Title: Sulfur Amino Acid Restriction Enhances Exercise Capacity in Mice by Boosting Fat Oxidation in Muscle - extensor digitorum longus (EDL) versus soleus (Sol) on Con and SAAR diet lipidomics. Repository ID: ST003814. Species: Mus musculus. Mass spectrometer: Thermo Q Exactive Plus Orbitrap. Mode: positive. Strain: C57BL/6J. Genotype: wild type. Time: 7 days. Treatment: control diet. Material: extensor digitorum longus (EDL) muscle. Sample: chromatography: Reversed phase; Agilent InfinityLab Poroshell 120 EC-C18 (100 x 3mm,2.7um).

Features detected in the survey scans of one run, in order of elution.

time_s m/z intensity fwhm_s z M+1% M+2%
939 738.522 9.6e5 19 - - -
939 608.378 5.0e5 14 - - -
939 711.520 4.8e5 10 - - -
939 665.094 3.9e5 12 - - -
940 307.109 2.6e6 11 1 18 -
940 662.902 2.1e6 7 - - -
940 778.552 1.8e6 17 1 60 -
940 663.651 4.8e5 11 - - -
940 752.221 3.7e5 18 - - -
942 792.604 2.9e6 19 1 66 16
942 555.323 2.0e6 12 1 46 -
942 790.573 1.9e6 17 1 46 -
942 443.197 1.8e6 12 1 36 -
942 387.135 1.6e6 11 1 27 -
942 704.631 1.2e6 37 - - -
942 694.494 1.0e6 19 - - -
942 611.385 8.0e5 10 1 31 -
942 920.725 6.7e5 24 1 62 -
942 773.623 6.2e5 10 - - -
942 763.899 5.2e5 17 - - -
942 309.067 3.9e5 7 - - -
943 499.260 2.6e6 10 1 28 -
943 363.171 1.8e6 11 1 23 -
943 794.546 1.6e6 19 1 65 -
943 718.611 9.5e5 10 - - -
943 749.903 8.0e5 18 1 52 -
943 311.104 7.2e5 7 - - -
943 701.409 7.0e5 10 - - -
943 791.681 4.2e5 8 - - -
943 662.365 4.1e5 8 - - -
945 664.005 2.8e6 11 1 48 14
945 707.605 2.7e6 11 1 47 20
945 809.649 2.5e6 8 1 53 -
945 808.563 2.1e6 19 - - -
945 801.533 8.8e5 18 1 62 -
945 751.219 6.8e5 17 - - -
945 850.607 5.9e5 25 1 59 -
945 549.487 5.8e5 17 - - -
945 679.573 5.4e5 10 3 92 -
945 893.697 5.3e5 12 - - -
